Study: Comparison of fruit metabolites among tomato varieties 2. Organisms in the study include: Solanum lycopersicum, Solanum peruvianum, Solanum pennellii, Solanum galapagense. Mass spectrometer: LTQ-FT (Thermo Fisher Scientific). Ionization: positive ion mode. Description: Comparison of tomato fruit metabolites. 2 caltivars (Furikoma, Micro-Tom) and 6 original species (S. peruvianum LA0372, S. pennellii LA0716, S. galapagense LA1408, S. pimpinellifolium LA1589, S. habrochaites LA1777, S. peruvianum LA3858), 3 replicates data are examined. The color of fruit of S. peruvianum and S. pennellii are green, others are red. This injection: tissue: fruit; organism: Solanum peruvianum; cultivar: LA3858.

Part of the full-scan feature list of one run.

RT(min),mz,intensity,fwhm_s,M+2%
14.20,811.917,3.0e4,273,-
14.20,810.375,1.4e4,150,-
14.20,252.217,1.2e4,49,-
14.20,541.281,1.2e4,30,-
14.23,610.293,1.1e4,59,-
14.23,308.000,9.4e3,15,-
14.25,207.110,4.3e4,7,-
14.25,414.284,4.2e4,7,-
14.34,378.043,6.4e3,27,-
14.37,240.180,1.2e4,7,-
14.37,1101.659,7.1e3,16,-
14.40,309.998,1.1e4,91,-
14.43,142.097,3.3e4,23,-
14.43,316.085,1.5e4,7,-
14.46,312.130,4.1e4,7,-
14.46,195.088,1.4e4,7,-
14.46,143.118,1.1e4,16,-
14.46,1139.646,6.6e3,12,-
14.52,198.185,1.4e4,19,-
14.52,1124.678,7.1e3,14,-
14.55,359.749,1.0e4,27,-
14.57,531.317,5.0e4,7,-
14.57,236.184,3.8e4,9,-
14.57,249.206,3.4e4,79,-
14.57,239.212,9.0e3,27,-
14.57,377.035,3.4e3,14,-
14.60,309.144,4.5e4,7,-
14.60,609.290,2.3e4,55,-
14.60,199.029,8.0e3,11,-
14.63,1146.750,9.7e3,19,-
14.66,584.218,4.4e4,7,-
14.66,220.118,3.2e4,6,-
14.66,381.035,1.6e4,55,-
14.66,612.206,8.4e3,25,-
14.66,380.036,5.2e3,11,-
14.72,250.209,7.6e3,18,-
14.72,279.159,6.5e3,17,-
14.75,507.170,4.7e4,6,-
14.79,612.207,1.0e4,22,-
14.79,810.932,7.6e3,13,-
14.79,753.063,6.4e3,17,-
14.82,195.088,1.8e4,73,-
14.82,391.284,1.1e4,148,-
14.82,295.267,4.4e3,13,-
14.85,252.217,1.1e4,41,-
14.85,1101.660,5.3e3,38,-
14.89,142.098,2.8e4,8,-
14.92,486.160,1.9e4,8,-
14.92,236.114,8.5e3,16,-
14.92,1124.677,6.5e3,20,-
14.95,266.162,2.4e4,8,-
14.99,377.041,5.4e4,211,-
14.99,142.097,3.4e4,34,-
14.99,812.418,1.1e4,24,-
14.99,359.743,7.4e3,12,-
14.99,327.107,5.2e3,18,-
15.02,540.611,3.5e4,58,-
15.02,198.185,1.7e4,29,-
15.02,207.159,1.3e4,56,-
15.02,199.029,8.3e3,28,-
15.05,309.191,5.4e4,8,-
15.05,631.198,5.0e4,8,-
15.05,648.170,3.1e4,16,-
15.05,810.206,1.4e4,22,-
15.05,359.743,1.0e4,21,-
15.05,269.813,7.9e3,26,-
15.08,539.617,8.9e3,24,-
15.08,810.593,5.1e3,18,-
15.12,573.238,1.5e4,12,-
15.12,224.186,9.7e3,53,-
15.22,1139.649,7.4e3,47,-
15.26,551.351,9.0e3,31,-
15.29,810.432,1.0e4,90,-
15.29,224.186,1.0e4,26,-
15.29,1123.675,8.7e3,80,-
15.29,811.381,4.6e3,10,-
15.32,324.207,1.3e4,131,-
15.32,143.118,1.1e4,30,-
15.32,235.184,4.5e3,24,-
15.36,142.097,4.3e4,45,-
15.36,198.185,1.5e4,16,-
15.36,250.209,6.6e3,18,-
15.39,1118.720,2.0e4,100,-
15.39,381.035,1.5e4,49,-
15.39,359.750,1.1e4,14,-
15.43,469.353,2.3e4,66,-
15.43,252.217,1.3e4,38,-
15.43,143.118,1.2e4,12,-
15.46,610.273,2.3e4,133,-
15.46,1146.750,9.2e3,21,-
15.50,342.154,5.3e4,8,-
15.50,488.169,3.8e4,8,-
15.50,266.232,2.9e4,115,-
15.50,541.280,1.2e4,28,-
15.53,284.207,3.1e4,12,-
15.53,287.221,7.2e3,30,-
15.60,376.041,1.9e4,18,-
15.60,269.812,9.0e3,26,-
15.63,611.286,2.6e4,173,-
15.63,198.185,1.5e4,12,-
15.63,810.877,1.2e4,76,-
15.63,539.605,9.9e3,20,-
15.66,698.249,5.0e4,8,-
15.66,540.946,3.0e4,87,-
15.66,235.178,2.4e4,43,-
15.66,378.044,6.1e3,61,-
15.70,379.038,5.1e4,67,-
15.70,236.184,4.3e4,10,-
15.70,294.264,2.0e4,14,-
15.70,309.997,1.2e4,55,-
15.73,163.123,3.5e4,8,-
15.73,539.619,1.4e4,33,-
15.73,382.029,1.1e4,54,-
15.73,236.114,5.6e3,14,-
15.76,142.097,3.5e4,10,-
15.76,595.223,2.9e4,10,-
15.80,199.029,8.7e3,41,-
15.83,413.141,5.9e4,6,-
15.83,198.185,1.3e4,19,-
15.90,1026.126,4.7e4,9,-
15.93,142.097,3.9e4,11,-
15.93,1367.831,3.4e4,9,-
15.97,325.113,1.6e4,13,-
15.97,1368.106,1.2e4,9,-
15.97,380.036,7.4e3,59,-
15.97,207.161,4.1e3,19,-
16.01,540.946,3.0e4,17,-
16.04,435.838,5.3e4,6,-
16.04,381.035,1.2e4,13,-
16.07,539.629,1.3e4,39,-
16.07,811.375,6.8e3,10,-
16.11,359.751,1.1e4,33,-
16.18,249.206,3.0e4,45,-
16.21,359.745,8.9e3,18,-
16.25,343.102,1.9e4,6,-
16.25,469.353,1.9e4,18,-
16.28,249.206,3.0e4,15,-
16.31,236.184,4.5e4,16,-
16.31,636.277,2.6e4,6,-
16.31,198.185,1.5e4,24,-
16.31,195.088,1.3e4,39,-
16.35,205.097,3.4e4,6,-
16.35,266.232,2.9e4,30,-
16.35,239.212,1.2e4,46,-
16.38,375.128,5.4e4,8,-
16.38,325.092,4.7e4,8,-
16.38,1336.475,3.0e4,8,-
16.38,1334.805,2.6e4,8,-
16.38,1335.749,1.6e4,11,-
16.41,470.357,9.5e3,29,-
16.41,236.114,8.0e3,33,-
16.44,377.042,4.5e4,23,-
16.44,325.113,4.1e4,9,-
16.44,143.118,1.3e4,19,-
16.44,612.207,8.4e3,29,-
16.47,773.213,6.3e4,7,-
16.47,379.038,5.1e4,21,-
16.47,505.155,4.5e4,7,-
16.47,428.212,1.9e4,7,-
16.47,380.036,8.2e3,11,-
16.50,378.038,2.2e4,179,-
16.50,609.298,1.1e4,55,-
16.53,294.264,2.7e4,55,-
16.53,309.998,1.3e4,36,-
16.53,810.934,7.5e3,11,-
16.56,609.270,5.3e4,15,-
16.56,522.182,1.5e4,5,-
16.56,195.088,1.5e4,14,-
16.59,381.035,1.6e4,43,-
16.62,291.180,1.6e4,14,-
16.62,1103.700,1.2e4,36,-
16.65,325.092,1.2e4,33,-
16.65,378.024,8.9e3,9,-
16.68,441.322,4.8e4,7,-
16.68,455.347,3.2e4,7,-
16.68,540.601,7.8e3,13,-
16.73,377.041,5.2e4,53,-
16.73,235.183,1.8e4,7,-
16.76,249.206,3.1e4,37,-
16.76,609.229,2.0e4,13,-
16.76,207.159,1.1e4,19,-
16.79,379.038,5.0e4,50,-
16.79,505.154,2.1e4,6,-
16.79,610.211,1.2e4,74,-
16.79,380.025,1.1e4,15,-
16.87,142.098,4.0e4,9,-
16.89,378.045,9.1e3,14,-
16.97,519.170,5.8e4,7,-
17.02,362.144,6.4e4,7,-
17.02,236.059,2.5e4,7,-
17.02,953.391,2.3e4,10,-
17.02,982.470,2.0e4,9,-
17.05,142.097,4.5e4,15,-
17.08,337.187,4.1e4,7,-
17.08,408.190,2.1e4,7,-
17.11,469.353,2.3e4,72,-
17.14,249.206,3.0e4,28,-
17.17,551.269,2.0e4,9,-
17.17,207.159,1.1e4,38,-
17.20,536.197,2.3e4,16,-
17.20,252.217,1.2e4,29,-
17.23,362.144,5.7e4,8,-
17.23,343.102,3.5e4,6,-
17.26,266.232,3.1e4,8,-
17.32,325.113,2.0e4,24,-
17.35,377.041,5.4e4,19,-
17.35,540.946,2.8e4,44,-
17.35,294.264,2.5e4,34,-
17.35,818.914,1.2e4,46,-
17.35,810.878,1.1e4,59,-
17.35,1103.702,9.8e3,53,-
17.45,431.155,3.3e4,8,-
17.48,431.118,6.4e4,9,-
17.48,142.098,4.1e4,11,-
17.51,344.134,5.7e4,7,-
17.51,327.107,4.7e4,7,-
17.51,321.192,3.6e4,7,-
17.51,266.233,3.0e4,32,-
17.51,611.287,2.3e4,106,-
17.51,195.088,1.3e4,28,-
17.51,143.118,1.3e4,36,-
17.51,239.212,1.1e4,46,-
17.57,487.186,3.8e4,7,-
17.57,1101.662,7.6e3,20,-
17.57,470.357,6.8e3,7,-
17.57,811.382,5.9e3,54,-
17.60,457.155,2.5e4,8,-
17.60,308.001,1.1e4,75,-
17.63,377.041,5.7e4,28,-
17.63,142.097,5.1e4,50,-
17.63,235.182,2.4e4,24,-
17.63,378.039,2.3e4,28,-
17.63,486.154,1.6e4,9,-
17.63,1106.928,1.5e4,13,-
17.67,355.102,3.9e4,6,-
17.67,249.206,3.3e4,56,-
17.67,1107.176,1.0e4,11,-
17.70,1106.801,1.3e4,15,-
17.70,199.029,9.1e3,24,-
17.73,381.035,1.6e4,76,-
17.73,198.185,1.5e4,22,-
17.73,252.217,1.4e4,51,-
17.73,207.159,8.6e3,9,-
17.76,379.038,5.5e4,19,-
17.76,551.270,1.8e4,13,-
17.76,541.282,1.6e4,11,-
17.79,236.184,5.0e4,20,-
17.79,786.427,4.5e4,7,-
17.79,621.791,3.7e4,9,-
17.79,810.397,2.8e4,93,-
17.79,294.264,2.4e4,29,-
17.79,406.169,8.2e3,26,-
17.82,430.189,1.6e4,33,-
17.85,351.129,2.1e4,7,-
17.85,391.284,9.9e3,67,-
17.85,610.303,4.7e3,21,-
17.88,353.144,5.0e4,9,-
17.91,236.114,7.7e3,30,-
17.94,236.184,4.6e4,66,-
17.94,266.233,3.0e4,20,-
17.94,309.998,1.3e4,78,-
17.94,612.208,1.0e4,57,-
17.97,629.256,3.5e4,7,-
17.97,195.088,1.4e4,38,-
17.97,810.881,1.4e4,53,-
18.00,142.097,5.0e4,20,-
18.00,549.254,1.8e4,10,-
18.04,540.604,7.7e3,36,-
18.07,492.187,3.4e4,8,-
18.10,309.998,1.2e4,14,-
18.14,610.384,3.5e4,8,-
18.14,949.263,2.2e4,10,-
18.14,198.185,1.6e4,29,-
18.14,224.186,1.2e4,56,-
18.17,377.042,5.1e4,54,-
18.17,540.947,4.0e4,50,-
18.17,810.936,1.0e4,25,-
18.20,343.102,6.5e4,6,-
18.20,387.129,2.2e4,8,-
18.24,711.361,6.4e4,8,-
18.27,657.251,3.5e4,8,-
18.27,266.233,3.1e4,31,-
18.27,488.176,2.2e4,8,-
18.27,294.264,2.1e4,42,-
18.27,382.029,1.3e4,84,-
18.27,610.295,7.0e3,14,-
18.30,609.270,6.2e4,123,-
18.30,492.186,2.7e4,8,-
18.30,357.118,2.1e4,8,-
18.30,810.433,1.5e4,108,-
18.37,309.998,1.1e4,10,-
18.44,142.098,5.9e4,42,-
18.44,236.185,3.5e4,16,-
18.44,619.209,1.7e4,9,-
18.48,540.765,6.5e4,6,-
18.48,540.603,9.8e3,34,-
18.48,610.300,8.6e3,16,-
18.51,143.118,1.3e4,16,-
18.51,376.046,8.9e3,30,-
18.55,447.186,5.0e4,8,-
18.55,464.213,4.3e4,8,-
18.55,325.113,3.1e4,10,-
18.55,1123.680,1.4e4,47,-
18.55,389.217,1.1e4,17,-
18.55,522.198,1.1e4,14,-
18.58,469.354,2.6e4,53,-
18.58,404.228,2.4e4,9,-
18.58,449.138,1.8e4,9,-
18.58,462.161,1.7e4,8,-
18.61,445.129,5.3e4,10,-
18.61,355.103,2.1e4,7,-
18.61,387.197,1.7e4,12,-
18.61,1140.654,6.8e3,13,-
18.64,374.145,3.8e4,8,-
18.64,236.092,3.5e4,7,-
18.64,357.118,2.8e4,8,-
18.64,1118.725,2.3e4,30,-
18.64,810.898,1.8e4,31,-
18.64,382.030,1.0e4,30,-
18.67,266.233,3.0e4,24,-
18.67,376.042,2.3e4,32,-
18.73,541.282,1.7e4,21,-
18.73,224.186,1.2e4,18,-
18.73,1138.810,1.0e4,13,-
18.73,1103.705,9.5e3,24,-
18.76,295.103,1.7e4,11,-
18.76,195.088,1.6e4,33,-
18.76,1066.512,1.4e4,7,-
18.79,462.191,3.0e4,25,-
18.79,462.170,1.8e4,9,-
18.79,309.998,1.3e4,20,-
18.85,1135.312,1.5e4,7,-
18.88,693.350,4.6e4,10,-
18.88,536.219,2.4e4,11,-
18.88,810.936,1.0e4,24,-
18.91,379.039,4.9e4,24,-
18.91,540.612,4.4e4,123,-
18.91,249.206,3.1e4,36,-
18.91,381.036,2.0e4,30,-
18.94,723.824,5.5e4,10,-
18.94,195.088,1.7e4,10,-
18.96,353.145,4.4e4,6,-
18.96,143.118,1.8e4,36,-
19.01,394.304,2.8e4,10,-
19.01,1495.765,2.5e4,18,-
19.01,694.356,1.8e4,15,-
19.01,695.645,1.4e4,12,-
19.05,478.173,4.4e4,6,-
19.05,610.400,3.8e4,8,-
19.05,378.046,1.3e4,11,-
19.11,542.783,5.3e4,5,-
19.14,558.284,5.1e4,9,-
19.14,549.762,3.7e4,9,-
19.17,933.269,4.4e4,9,-
19.17,415.124,3.6e4,10,-
19.17,378.040,2.2e4,50,-
19.17,1102.706,2.1e4,19,-
19.20,540.613,4.3e4,18,-
19.20,266.233,2.8e4,11,-
19.20,810.399,2.0e4,25,-
19.20,610.275,1.6e4,37,-
19.23,235.179,3.4e4,21,-
19.26,651.805,5.5e4,12,-
19.26,846.451,4.6e4,12,-
19.26,657.803,3.1e4,8,-
19.26,325.113,2.0e4,10,-
19.26,381.036,1.5e4,18,-
19.26,810.437,1.3e4,18,-
19.26,651.791,7.3e3,10,-
19.30,732.338,5.1e4,8,-
19.30,295.103,2.9e4,16,-
19.30,294.264,2.2e4,33,-
19.30,198.185,1.8e4,12,-
19.33,249.207,3.2e4,58,-
19.33,266.233,3.2e4,23,-
19.33,1101.705,2.3e4,40,-
19.37,811.922,2.3e4,21,-
19.37,541.268,1.5e4,18,-
19.43,1366.122,2.5e4,10,-
19.46,562.274,6.5e4,7,-
19.46,651.816,5.3e4,9,-
19.46,1284.491,3.9e4,11,-
19.46,576.778,3.5e4,11,-
19.46,829.424,3.3e4,9,-
19.46,376.047,1.0e4,16,-
19.49,1287.606,2.7e4,17,-
19.49,1123.541,1.9e4,13,-
19.52,594.405,6.2e4,8,-
19.52,1283.584,5.8e4,10,-
19.52,1284.085,4.5e4,11,-
19.52,1278.047,3.1e4,11,-
19.52,325.114,2.9e4,18,-
19.52,541.281,1.9e4,10,-
19.52,239.212,1.6e4,25,-
19.56,540.767,6.1e4,10,-
19.56,641.793,5.2e4,11,-
19.56,624.379,4.1e4,10,-
19.56,143.118,1.6e4,11,-
19.59,377.038,8.9e3,13,-
19.71,642.773,5.4e4,9,-
